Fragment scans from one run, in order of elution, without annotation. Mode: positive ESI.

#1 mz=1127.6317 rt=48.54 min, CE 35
peak_mz|INTENSITY
1113.5221|214
1089.4949|472
1038.9969|162
446.3271|999

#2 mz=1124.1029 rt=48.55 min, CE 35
peak_mz|INTENSITY
1115.8513|168
1066.2915|475
1058.4209|394
1046.0164|296
860.6658|334
676.9884|377
535.1244|999
375.3107|963

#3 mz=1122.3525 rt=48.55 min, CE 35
peak_mz|INTENSITY
1115.6716|90
991.0532|215
990.0951|999
962.8365|98
890.2726|125
878.2111|338
769.8832|103
765.9991|95
678.2255|75
331.0277|86

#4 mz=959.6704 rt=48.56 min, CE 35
peak_mz|INTENSITY
877.3681|129
821.4208|283
766.3364|999

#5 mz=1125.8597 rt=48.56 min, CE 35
peak_mz|INTENSITY
1091.4685|506
1082.1072|999
1006.9600|882
897.4990|134
892.5548|277

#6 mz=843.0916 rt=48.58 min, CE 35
peak_mz|INTENSITY
825.6932|382
815.4510|999
807.0378|605
799.2174|660
771.4808|822
767.5248|619
729.4866|759
517.6993|297

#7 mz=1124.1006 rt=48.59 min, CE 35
peak_mz|INTENSITY
1052.6597|999
1009.5454|584
985.6187|215

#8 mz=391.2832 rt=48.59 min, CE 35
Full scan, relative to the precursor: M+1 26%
peak_mz|INTENSITY
383.3228|284
374.0517|206
363.8275|591
357.0799|249
325.2391|312
279.9940|754
279.1336|999
261.0275|413
166.8093|210
149.9621|476

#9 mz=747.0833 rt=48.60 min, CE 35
peak_mz|INTENSITY
724.5645|999
719.8502|203
709.4431|322
693.9733|437
683.4435|281
674.9996|81

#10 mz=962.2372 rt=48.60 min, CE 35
peak_mz|INTENSITY
950.0569|445
943.5931|344
942.0977|999
934.4296|194
925.7243|183
916.9519|163
844.4319|614
776.1258|991

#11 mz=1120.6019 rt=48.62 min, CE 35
peak_mz|INTENSITY
1108.6296|438
1024.6248|268
990.1333|281
970.2856|741
886.6964|999
834.0000|316

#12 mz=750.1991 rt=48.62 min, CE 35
peak_mz|INTENSITY
731.5549|999
727.3096|442
724.1622|411
705.0111|591
704.0056|645
697.1578|601
676.0636|432
621.5295|331
537.7448|335
379.2553|206

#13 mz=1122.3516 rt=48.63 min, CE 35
peak_mz|INTENSITY
991.1344|106
990.0396|999
969.9341|75
891.1957|105
890.1405|64
878.1965|85
857.8964|74
778.9095|48
778.1581|189
648.4775|69

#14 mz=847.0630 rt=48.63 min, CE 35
peak_mz|INTENSITY
829.4312|999
828.1647|325
824.1536|254
811.5518|75
810.5671|237
792.8994|70
784.4833|413
737.2762|334
701.3162|296
668.4410|173

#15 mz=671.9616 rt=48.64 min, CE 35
peak_mz|INTENSITY
654.1978|130
652.9734|199
643.4366|999
625.2297|120
597.3848|180
583.9421|199
578.7164|72
535.5698|180
497.1310|54
325.3103|67

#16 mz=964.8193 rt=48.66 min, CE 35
peak_mz|INTENSITY
948.9066|157
921.3298|999
744.4744|645
693.8513|831

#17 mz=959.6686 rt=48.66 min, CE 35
peak_mz|INTENSITY
915.1262|999
901.3807|209
883.0318|310
836.4474|409
759.1769|233
744.8199|298

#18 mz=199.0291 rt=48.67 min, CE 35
peak_mz|INTENSITY
181.1051|663
163.1688|154
158.0084|999
123.0564|131
121.1372|160
107.0118|313
99.9592|102
97.0598|342
94.9763|98
80.8798|111

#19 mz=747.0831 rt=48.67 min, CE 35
peak_mz|INTENSITY
738.7341|304
728.9240|999
716.3860|490
709.1592|123
705.5079|942
603.2390|478

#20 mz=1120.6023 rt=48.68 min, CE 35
peak_mz|INTENSITY
990.2792|626
978.3884|999
857.3828|539

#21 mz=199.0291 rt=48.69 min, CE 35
peak_mz|INTENSITY
181.0943|999
163.1736|180
158.0075|497
129.1325|166
124.9807|164
121.0165|201
110.9457|304
106.8940|424
96.9780|788
82.9491|589

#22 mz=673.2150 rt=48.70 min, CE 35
peak_mz|INTENSITY
664.1879|349
655.6221|999
654.6682|77
639.4040|86
635.1000|164
559.9365|84
427.0988|65
336.7914|121
281.2850|599

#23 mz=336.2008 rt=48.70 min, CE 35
peak_mz|INTENSITY
319.2289|604
318.1660|999
301.3463|98
295.0713|486
287.1478|400
283.3165|314
273.2676|277
270.8091|137
197.1547|138
123.0019|153

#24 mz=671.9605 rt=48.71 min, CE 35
peak_mz|INTENSITY
660.2720|505
654.8942|797
654.0961|783
653.0464|344
635.8899|731
634.0344|518
510.0464|426
508.0385|999
485.3503|477
366.7011|714

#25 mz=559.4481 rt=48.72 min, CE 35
peak_mz|INTENSITY
542.2028|649
540.9407|999
523.2690|578
501.9780|775
467.0650|340
452.1991|407
429.2094|405
428.0058|357
411.1754|423
222.9599|413

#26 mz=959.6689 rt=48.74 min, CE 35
peak_mz|INTENSITY
918.2410|999
817.9863|556

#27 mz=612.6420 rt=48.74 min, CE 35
peak_mz|INTENSITY
595.2010|410
594.1342|999
588.4335|101
580.0633|324
576.1658|224
493.9501|275
483.8167|444
405.9187|197
372.9108|181
359.0455|190

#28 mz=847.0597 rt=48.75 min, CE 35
peak_mz|INTENSITY
828.2065|295
782.8768|549
687.7203|999
597.6373|151

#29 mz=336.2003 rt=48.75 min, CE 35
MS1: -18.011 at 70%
peak_mz|INTENSITY
319.1149|999
317.3549|209
305.0110|151
300.9420|439
295.0905|185
291.1281|284
286.9138|165
235.2347|175
169.0647|168
97.0376|166

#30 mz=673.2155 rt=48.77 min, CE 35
peak_mz|INTENSITY
663.2457|289
655.3962|999
646.7804|440
633.6777|416
632.0345|86
630.9086|843
627.2525|362
581.9267|226
444.9544|235
294.7178|113

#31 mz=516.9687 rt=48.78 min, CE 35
peak_mz|INTENSITY
499.3531|999
498.5444|472
481.2366|202
459.2286|548
458.4617|418
435.0701|593
421.8095|511
415.1314|203
343.4190|446
242.8391|472

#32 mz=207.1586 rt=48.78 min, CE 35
peak_mz|INTENSITY
189.1252|106
178.9735|101
163.1016|52
160.8183|76
151.0907|999
149.1777|55
145.0206|511
132.8358|518
95.0803|21
88.9964|143

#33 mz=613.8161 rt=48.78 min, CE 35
peak_mz|INTENSITY
607.2671|424
600.7553|129
596.1140|868
595.2128|999
583.0070|279
569.8912|142
566.9843|439
498.1087|377
436.0684|180
268.1908|289

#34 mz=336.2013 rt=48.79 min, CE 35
peak_mz|INTENSITY
319.0026|410
317.7795|323
295.0292|233
289.7707|596
269.2543|455
263.0248|837
261.2563|479
255.1018|457
251.2427|999
248.8925|205

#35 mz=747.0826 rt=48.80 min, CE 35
peak_mz|INTENSITY
738.5317|999
711.8331|164
687.8353|960
680.1905|388
673.2065|428
582.5615|526
559.1570|434
530.2599|350
511.1463|810

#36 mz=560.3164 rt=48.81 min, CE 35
peak_mz|INTENSITY
542.3263|999
525.2907|525
524.5922|276
518.9742|189
513.8436|879
506.9243|97
500.2710|502
321.9438|411
281.2787|365
242.0069|894

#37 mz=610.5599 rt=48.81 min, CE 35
peak_mz|INTENSITY
602.9581|265
593.4713|999
585.0301|160
580.0110|248
555.3807|224
505.2659|237
468.0842|236
421.1503|297
354.9041|770
315.1273|207

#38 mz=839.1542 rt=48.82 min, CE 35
peak_mz|INTENSITY
821.6091|343
820.5582|999
802.5806|159
796.6423|174
678.9800|182
345.0499|343
280.3247|186

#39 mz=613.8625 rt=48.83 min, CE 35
peak_mz|INTENSITY
596.1110|163
595.3600|999
594.0421|214
584.7353|154
568.0833|625
471.1215|374

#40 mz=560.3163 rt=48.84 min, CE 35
peak_mz|INTENSITY
551.4830|505
543.2975|429
542.1791|999
523.5922|204
522.3663|410
512.6950|567
467.5137|216
388.1877|500
265.1653|327
243.0867|370

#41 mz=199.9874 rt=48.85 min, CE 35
peak_mz|INTENSITY
181.8780|285
177.0319|44
158.9180|999
157.9593|85
118.1024|58
108.1200|37
100.0373|50
97.9490|65
97.0848|54
74.0589|57

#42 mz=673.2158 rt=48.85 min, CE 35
peak_mz|INTENSITY
655.1171|999
637.5352|179
627.2900|132
613.6751|196
611.0498|340
593.7234|145
576.5486|512
474.5185|441
467.9603|259
459.4042|156

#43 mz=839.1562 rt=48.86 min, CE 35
peak_mz|INTENSITY
820.1283|999
785.0888|876
741.7293|138

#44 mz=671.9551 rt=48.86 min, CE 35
peak_mz|INTENSITY
663.5224|551
656.7548|447
653.5129|999
650.7939|368
636.0427|362
591.4539|329
579.0156|347
534.1147|272
499.7906|260
422.8477|159

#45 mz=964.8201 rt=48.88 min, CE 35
peak_mz|INTENSITY
956.4941|999
942.1218|303
927.6131|44
884.9833|120
825.9524|68
815.7849|216
627.9252|251
362.1534|724

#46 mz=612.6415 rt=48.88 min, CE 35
peak_mz|INTENSITY
594.6447|264
592.1613|491
589.6010|533
585.1877|999
569.9077|82
558.8765|100
551.9523|54
476.8342|186
431.1595|186
397.1886|106

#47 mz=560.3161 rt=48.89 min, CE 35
peak_mz|INTENSITY
542.2567|771
537.5056|571
515.0889|417
490.6816|828
485.0184|256
462.1213|903
413.7367|540
399.4711|329
221.0711|999
180.1438|560

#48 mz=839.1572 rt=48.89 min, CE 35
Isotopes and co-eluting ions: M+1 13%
peak_mz|INTENSITY
795.1484|365
793.1152|349
761.7690|725
759.6020|324
356.9703|999

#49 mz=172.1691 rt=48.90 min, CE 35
peak_mz|INTENSITY
162.8405|92
157.0459|27
155.0766|228
153.9421|337
148.8283|27
144.0420|34
130.9124|999
125.9630|60
116.0648|74
111.8728|38

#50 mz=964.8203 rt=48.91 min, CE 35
peak_mz|INTENSITY
888.5485|636
703.0652|999
647.4268|854
546.9410|588

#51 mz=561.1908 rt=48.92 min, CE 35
peak_mz|INTENSITY
552.5425|445
543.3278|974
542.2828|999
540.5718|436
529.0415|605
524.8493|687
523.2152|400
481.2362|431
221.1147|745
199.1368|473

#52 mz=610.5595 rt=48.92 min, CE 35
peak_mz|INTENSITY
600.8957|547
593.0461|999
573.9979|656
566.9636|426
550.8079|443
522.1564|308
474.4003|605
469.1680|370
388.1702|410
326.4033|481

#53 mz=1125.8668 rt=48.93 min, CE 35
peak_mz|INTENSITY
498.1393|277
491.3523|999

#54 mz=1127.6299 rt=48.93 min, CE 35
peak_mz|INTENSITY
1034.3888|999
712.0558|473

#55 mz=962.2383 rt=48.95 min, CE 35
peak_mz|INTENSITY
953.5779|999
935.6946|294
931.3859|194
905.9396|235
878.8849|197
829.6594|218
781.9692|796
752.3532|348
724.9246|200
461.6583|54

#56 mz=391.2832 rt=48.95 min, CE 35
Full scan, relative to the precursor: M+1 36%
peak_mz|INTENSITY
342.7502|195
328.9534|166
326.3113|186
279.8931|999
261.8902|246
189.8155|192
168.1799|188
166.8627|542
150.0009|569
148.9847|972

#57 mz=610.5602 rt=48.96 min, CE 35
peak_mz|INTENSITY
594.9791|182
593.0892|129
592.0258|999
569.0068|384
505.1699|258
480.2359|123
460.2234|267
355.1949|269
339.6970|150
336.9730|329

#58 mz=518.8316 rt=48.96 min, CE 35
peak_mz|INTENSITY
509.3492|578
505.0343|347
502.2285|955
501.3462|430
500.1517|999
482.4973|762
481.1733|731
451.4255|283
435.8541|626
413.4987|894

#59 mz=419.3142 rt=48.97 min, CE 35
peak_mz|INTENSITY
401.3903|833
384.1410|544
383.1789|593
378.3205|578
375.8903|580
374.3032|598
367.8316|565
274.9933|979
274.1677|999
127.1235|949

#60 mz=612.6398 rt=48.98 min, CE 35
peak_mz|INTENSITY
602.9852|456
596.6758|254
595.0392|999
593.9976|639
576.0867|439
568.2707|488
565.8068|412
551.1348|263
295.9061|243
285.2569|271

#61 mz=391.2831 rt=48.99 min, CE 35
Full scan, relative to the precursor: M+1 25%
peak_mz|INTENSITY
375.1704|262
374.0677|404
279.9263|999
278.8891|256
262.2346|168
260.9736|321
247.8948|169
160.8349|130
149.9518|350
149.0620|589

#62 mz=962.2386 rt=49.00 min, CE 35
peak_mz|INTENSITY
960.6212|668
944.7474|494
443.6533|999
439.6486|372

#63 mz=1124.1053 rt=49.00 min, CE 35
peak_mz|INTENSITY
1106.1091|999
1076.6064|466
1014.5569|977

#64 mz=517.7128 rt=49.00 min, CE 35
peak_mz|INTENSITY
500.1176|495
499.1996|999
479.1823|804
475.7245|263
471.0091|65
415.0380|44
322.1317|122
292.0863|61
289.0073|76

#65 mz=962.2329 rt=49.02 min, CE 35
peak_mz|INTENSITY
943.8868|999
901.5035|864
805.6030|942
522.5408|572

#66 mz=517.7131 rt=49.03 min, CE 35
peak_mz|INTENSITY
499.4266|999
497.8594|157
496.8351|85
477.3008|57
453.8018|170
436.9600|70
353.9895|64
310.3377|120
262.2893|48
197.8004|34

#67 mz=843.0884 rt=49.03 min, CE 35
peak_mz|INTENSITY
823.6057|449
806.7358|127
776.5900|999
765.2151|100
760.7772|598
739.7317|728
639.5759|185
623.7672|164
334.7469|105

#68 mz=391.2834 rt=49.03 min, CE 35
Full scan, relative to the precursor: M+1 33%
peak_mz|INTENSITY
375.1320|201
374.3129|508
365.0409|171
329.1690|123
280.0414|519
279.0503|461
167.0283|839
149.9703|557
149.0890|999
147.0533|155

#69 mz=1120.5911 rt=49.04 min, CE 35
peak_mz|INTENSITY
1088.8281|999
1062.6001|89
866.0447|104
778.0229|150
433.3918|147

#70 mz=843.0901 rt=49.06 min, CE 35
peak_mz|INTENSITY
826.3314|999
824.4334|759
809.1609|371
806.9272|80
782.9409|174
762.3456|401
754.9357|405
731.3554|248
656.3705|159
582.4393|231

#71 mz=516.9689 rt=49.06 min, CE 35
peak_mz|INTENSITY
499.1170|999
483.6946|490
474.1436|266
456.1547|233
453.1519|323
443.9299|269
396.7697|206
323.2609|211
308.1798|255
300.2796|592

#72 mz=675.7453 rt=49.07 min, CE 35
peak_mz|INTENSITY
619.0590|660
591.5516|765
259.6379|292
192.3734|999

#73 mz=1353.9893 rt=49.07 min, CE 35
peak_mz|INTENSITY
1050.5674|999
1047.7686|391
912.4393|416
894.9810|633

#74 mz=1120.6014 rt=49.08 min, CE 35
peak_mz|INTENSITY
1103.2014|290
1102.1074|158
1074.3314|364
1060.3628|582
1033.8862|505
1012.7687|209
990.3694|999
678.3209|196
645.2212|369
300.8313|170

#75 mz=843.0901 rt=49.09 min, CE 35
peak_mz|INTENSITY
825.2836|999
797.1547|52
796.1575|150
773.1188|546
722.6192|667
694.9512|163
683.4108|35
394.3055|274

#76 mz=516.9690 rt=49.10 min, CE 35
peak_mz|INTENSITY
501.9669|288
499.4838|999
498.1277|359
496.3397|346
489.5620|764
480.3939|334
475.0439|411
474.0347|529
471.1804|665
176.9785|469

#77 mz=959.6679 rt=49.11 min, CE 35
peak_mz|INTENSITY
951.0032|999
932.7791|137

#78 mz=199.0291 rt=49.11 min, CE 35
peak_mz|INTENSITY
180.9986|999
163.0959|277
157.9069|544
139.0381|192
135.1237|152
121.0141|294
99.9188|174
96.9455|380
92.9466|267
83.0684|343

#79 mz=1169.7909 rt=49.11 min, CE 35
peak_mz|INTENSITY
1123.8564|999
950.3871|63
591.4802|57

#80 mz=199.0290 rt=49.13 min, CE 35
peak_mz|INTENSITY
181.2123|999
158.1421|979
100.0448|114
95.1239|438
87.0437|99

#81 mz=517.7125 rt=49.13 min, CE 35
peak_mz|INTENSITY
500.2980|685
499.3235|999
480.8716|240
475.0994|345
473.2649|240
427.9210|329
413.4115|391
294.8709|200
229.9529|327
211.9883|232

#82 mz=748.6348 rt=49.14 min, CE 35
peak_mz|INTENSITY
740.1389|999
717.9494|146
517.0621|238

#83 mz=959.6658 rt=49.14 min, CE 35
peak_mz|INTENSITY
923.4745|999

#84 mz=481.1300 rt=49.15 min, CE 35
peak_mz|INTENSITY
467.5523|164
463.2164|999
462.1154|288
458.0929|543
457.3986|402
444.8086|112
437.0023|165
426.9306|252
423.8108|447
253.2300|98

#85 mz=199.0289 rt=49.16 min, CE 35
peak_mz|INTENSITY
181.0515|999
178.0661|100
157.8879|560
154.1413|180
153.1006|133
139.1683|155
127.9811|218
120.9949|227
99.9834|337
82.9504|268

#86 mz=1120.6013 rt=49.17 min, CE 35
peak_mz|INTENSITY
990.0391|999
970.1135|755
946.7726|164
940.1371|288
678.1227|164
657.2761|378
463.5502|127

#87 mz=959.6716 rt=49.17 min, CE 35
peak_mz|INTENSITY
942.1253|999
934.4056|123
923.0721|472
912.9632|693
714.2162|85
567.4361|556
363.7126|365

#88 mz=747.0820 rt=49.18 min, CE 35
peak_mz|INTENSITY
729.0194|895
710.9261|288
702.6252|536
650.9786|619
582.7906|999
544.3423|807
279.3107|874

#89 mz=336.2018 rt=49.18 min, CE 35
peak_mz|INTENSITY
319.0476|509
318.0429|999
308.1171|727
300.8524|874
287.3434|669
273.0903|305
260.9105|303
178.8773|168
169.0811|379
136.8563|274

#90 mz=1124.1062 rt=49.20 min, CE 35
peak_mz|INTENSITY
1106.0955|396
991.8616|354
892.1747|465
870.6517|195
655.9698|999
443.3197|760

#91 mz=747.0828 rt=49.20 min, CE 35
peak_mz|INTENSITY
710.8583|227
709.1693|88
704.9260|999
684.2905|186
683.2812|234
570.4356|288

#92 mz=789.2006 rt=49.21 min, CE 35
peak_mz|INTENSITY
771.0886|254
747.9344|346
744.7996|433
717.1616|175
603.4262|276
444.9660|999

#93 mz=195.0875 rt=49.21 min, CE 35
peak_mz|INTENSITY
177.1268|176
153.8658|135
153.0135|111
138.0256|999
135.0828|97
132.9753|74
109.9404|22
88.8736|47

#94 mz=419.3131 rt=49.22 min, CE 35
peak_mz|INTENSITY
404.0305|129
401.9953|157
401.1127|999
378.9778|82
378.2712|244
373.7923|139
373.1260|112
293.0186|442
275.2546|320
149.1483|145

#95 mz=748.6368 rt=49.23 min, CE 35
peak_mz|INTENSITY
743.6547|999
731.1454|551
730.2165|750
721.6967|352
684.8681|322
370.4578|895
315.9210|994

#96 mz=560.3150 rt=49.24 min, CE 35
peak_mz|INTENSITY
550.7405|730
542.2742|403
538.3806|590
518.4400|635
503.8248|400
480.9379|413
478.2522|999
425.8005|409
287.8451|545
280.1494|506

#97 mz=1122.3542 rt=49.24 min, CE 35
peak_mz|INTENSITY
1082.7483|156
991.1359|413
990.2283|999
891.2913|118
890.2981|231
889.6943|173
879.0131|187
878.2502|230
857.9828|110
646.2053|95

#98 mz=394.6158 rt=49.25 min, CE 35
peak_mz|INTENSITY
377.3329|999
375.8227|472
374.1347|447
359.1945|964
339.0076|498
330.9084|596
311.3113|255
265.1093|568
242.9579|513
169.1998|464

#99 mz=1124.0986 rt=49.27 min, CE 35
peak_mz|INTENSITY
1100.3909|755
1006.8043|175
992.2102|999
361.1140|115

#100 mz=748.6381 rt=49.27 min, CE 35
peak_mz|INTENSITY
739.6246|350
704.9617|97
703.9025|169
606.2847|65
554.4501|331
524.7111|999
475.8633|240
311.1706|237
275.1298|42

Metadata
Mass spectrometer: LTQ-FT (Thermo Fisher Scientific)
Run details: blank injection
Study: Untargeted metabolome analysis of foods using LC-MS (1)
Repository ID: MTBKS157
